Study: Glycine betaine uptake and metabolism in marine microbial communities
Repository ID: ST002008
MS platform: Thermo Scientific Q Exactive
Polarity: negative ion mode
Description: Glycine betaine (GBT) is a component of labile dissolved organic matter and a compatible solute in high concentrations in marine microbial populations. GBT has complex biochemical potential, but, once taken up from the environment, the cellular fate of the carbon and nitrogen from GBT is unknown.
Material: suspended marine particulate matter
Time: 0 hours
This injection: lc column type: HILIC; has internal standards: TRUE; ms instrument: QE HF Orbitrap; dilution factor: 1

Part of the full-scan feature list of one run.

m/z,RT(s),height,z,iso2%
136.0506,248,6.9e5,-,-
120.0557,248,6.2e5,-,-
68.0130,248,5.9e5,-,-
82.0287,248,5.5e5,-,-
105.0447,248,5.3e5,-,-
163.0618,248,5.2e5,-,-
133.0510,248,5.2e5,-,-
186.0780,248,4.7e5,-,-
150.0665,248,4.6e5,-,-
123.0554,248,4.6e5,-,-
131.0354,248,4.5e5,-,-
147.0668,248,4.5e5,-,-
148.0508,248,4.5e5,-,-
124.0506,248,3.9e5,-,-
81.0446,248,3.7e5,-,-
157.0512,248,3.6e5,-,-
111.0553,248,3.5e5,-,-
118.0400,248,3.4e5,-,-
134.0351,248,3.2e5,-,-
99.0189,248,2.8e5,-,-
96.0556,248,2.8e5,-,-
95.0240,248,2.8e5,-,-
162.0666,248,2.8e5,-,-
177.0775,248,2.6e5,-,-
146.9651,248,1.2e5,-,-
129.0912,248,1.1e5,-,-
186.1130,252,2.7e5,-,-
61.0359,253,3.2e5,-,-
166.9568,253,1.2e5,-,-
213.0731,254,1.5e5,-,-
122.9665,254,1.4e5,-,-
96.9687,254,1.1e5,-,-
239.1402,254,1.1e5,-,-
227.2017,255,9.3e4,-,-
61.0019,257,7.5e5,-,-
117.0183,257,8.7e4,-,-
228.0548,259,2.2e5,-,-
65.0134,260,6.3e5,-,-
145.0510,260,5.6e5,-,-
92.0242,260,5.6e5,-,-
163.0617,260,4.9e5,-,-
136.0506,260,4.0e5,-,-
120.0557,261,6.4e5,-,-
171.0669,261,4.7e5,-,-
121.0509,261,4.7e5,-,-
133.0510,261,4.0e5,-,-
131.0354,261,3.9e5,-,-
118.0400,261,3.9e5,-,-
148.0507,261,3.8e5,-,-
61.0269,261,3.7e5,-,-
134.0350,261,3.1e5,-,-
115.0390,261,2.7e5,-,-
60.9577,263,2.7e5,-,-
63.9913,264,2.3e5,-,-
164.0346,264,1.3e5,-,-
161.9130,265,1.6e5,-,-
157.0116,265,8.4e4,-,-
60.9729,266,1.6e5,-,-
211.9464,267,2.3e5,-,-
123.9010,267,1.3e5,-,-
102.0549,267,9.6e4,-,-
60.8697,268,7.7e5,-,-
88.0028,268,1.2e5,-,-
61.0097,269,1.9e5,-,-
61.9911,270,2.3e5,-,-
65.0133,271,7.5e5,-,-
92.0242,271,6.4e5,-,-
82.0286,271,5.8e5,-,-
123.0554,271,4.9e5,-,-
150.0665,271,4.5e5,-,-
134.0351,271,4.0e5,-,-
81.0446,271,3.7e5,-,-
133.0510,271,3.7e5,-,-
121.0509,271,3.7e5,-,-
130.0401,271,2.8e5,-,-
124.0506,271,2.8e5,-,-
213.0727,271,2.0e5,-,-
72.0079,271,1.6e5,-,-
239.1400,272,9.8e4,-,-
61.0267,273,2.9e5,-,-
100.0393,274,1.6e5,-,-
60.9565,275,3.2e5,-,-
114.9351,276,5.5e5,-,-
132.0558,277,7.8e5,-,-
129.0912,277,1.4e5,-,-
339.9044,278,4.4e5,-,-
61.0170,280,6.8e5,-,-
114.9351,280,5.6e5,-,-
154.0866,280,1.5e5,-,-
61.0266,281,3.1e5,-,-
214.0805,281,2.1e5,-,-
90.9702,281,1.2e5,-,-
117.0183,282,1.1e5,-,-
135.9442,284,2.9e5,-,-
560.8759,284,1.4e5,-,-
123.9011,284,1.4e5,-,-
114.9351,285,6.3e5,-,-
60.8697,287,6.1e5,-,-
213.0728,287,1.7e5,-,-
61.0430,287,1.4e5,-,-
112.9981,287,1.1e5,-,-
60.9739,288,2.2e5,-,-
129.0912,288,1.3e5,-,-
74.0235,288,1.2e5,-,-
137.9396,289,1.4e5,-,-
112.9846,289,1.2e5,-,-
132.0557,290,5.9e5,-,-
164.0346,290,2.2e5,-,-
141.0005,291,1.2e5,-,-
61.0267,292,2.8e5,-,-
65.0134,293,6.4e5,-,-
61.0035,293,5.2e5,-,-
147.0667,293,3.3e5,-,-
162.9593,293,2.4e5,-,-
95.0240,293,2.4e5,-,-
105.0447,294,4.9e5,-,-
120.0557,294,4.9e5,-,-
157.0512,294,4.1e5,-,-
118.0400,294,3.8e5,-,-
130.0401,294,3.8e5,-,-
148.0508,294,3.1e5,-,-
198.0781,294,2.7e5,-,-
122.0349,294,2.4e5,-,-
162.0665,294,2.1e5,-,-
175.0619,294,2.1e5,-,-
189.0776,294,1.8e5,-,-
172.0623,294,1.7e5,-,-
117.9276,295,2.3e5,-,-
122.9665,295,1.4e5,-,-
68.0130,296,3.2e5,-,-
65.9972,296,3.1e5,-,-
61.0268,296,2.8e5,-,-
111.0553,296,2.0e5,-,-
91.0290,297,7.3e5,-,-
145.0511,297,5.9e5,-,-
92.0242,297,4.8e5,-,-
82.0286,297,4.3e5,-,-
150.0665,297,3.4e5,-,-
99.0189,297,2.7e5,-,-
74.9895,297,1.9e5,-,-
110.0348,297,1.8e5,-,-
108.0556,297,1.8e5,-,-
90.9702,297,1.8e5,-,-
97.0396,297,1.2e5,-,-
60.8697,298,6.6e5,-,-
121.0509,298,5.7e5,-,-
131.0353,298,3.8e5,-,-
134.0350,298,3.4e5,-,-
159.0668,298,2.9e5,-,-
162.0778,298,1.9e5,-,-
146.0715,298,1.9e5,-,-
96.0555,298,1.6e5,-,-
173.0825,298,1.5e5,-,-
188.9389,299,2.4e5,-,-
114.9352,301,5.4e5,-,-
71.0126,303,3.4e5,-,-
95.9790,303,1.4e5,-,-
92.0494,304,1.5e5,-,-
60.8696,305,6.5e5,-,-
107.0240,306,1.6e5,-,-
146.9651,306,1.4e5,-,-
178.0805,308,3.1e5,-,-
61.0270,308,2.8e5,-,-
134.0461,308,2.0e5,-,-
166.9568,308,1.3e5,-,-
239.1399,309,1.6e5,-,-
130.0401,310,5.1e5,-,-
186.0781,310,4.9e5,-,-
180.0935,310,4.6e5,-,-
124.0507,310,1.7e5,-,-
228.0511,310,1.5e5,-,-
227.2015,310,1.4e5,-,-
61.0171,312,5.7e5,-,-
115.0389,312,1.1e5,-,-
284.2680,314,3.2e5,-,-
60.9567,314,3.2e5,-,-
76.9688,314,2.8e5,-,-
60.9474,315,4.1e5,-,-
102.0549,315,1.5e5,-,-
129.0911,315,1.3e5,-,-
261.0964,316,4.2e5,-,-
63.9995,319,2.0e5,-,-
213.0728,319,1.7e5,-,-
61.0269,320,3.4e5,-,-
123.9010,320,1.4e5,-,-
92.0242,321,5.4e5,-,-
99.0189,321,3.9e5,-,-
133.0510,321,3.0e5,-,-
124.0506,321,2.7e5,-,-
150.0664,321,2.2e5,-,-
130.0401,321,2.0e5,-,-
60.8697,323,6.6e5,-,-
180.0897,323,1.5e5,-,-
134.0463,324,7.0e5,-,-
228.0491,324,2.3e5,-,-
123.4246,324,8.9e4,-,-
154.0866,325,1.1e5,-,-
193.0502,326,1.9e5,-,-
137.9397,326,1.1e5,-,-
325.1846,327,1.2e5,-,-
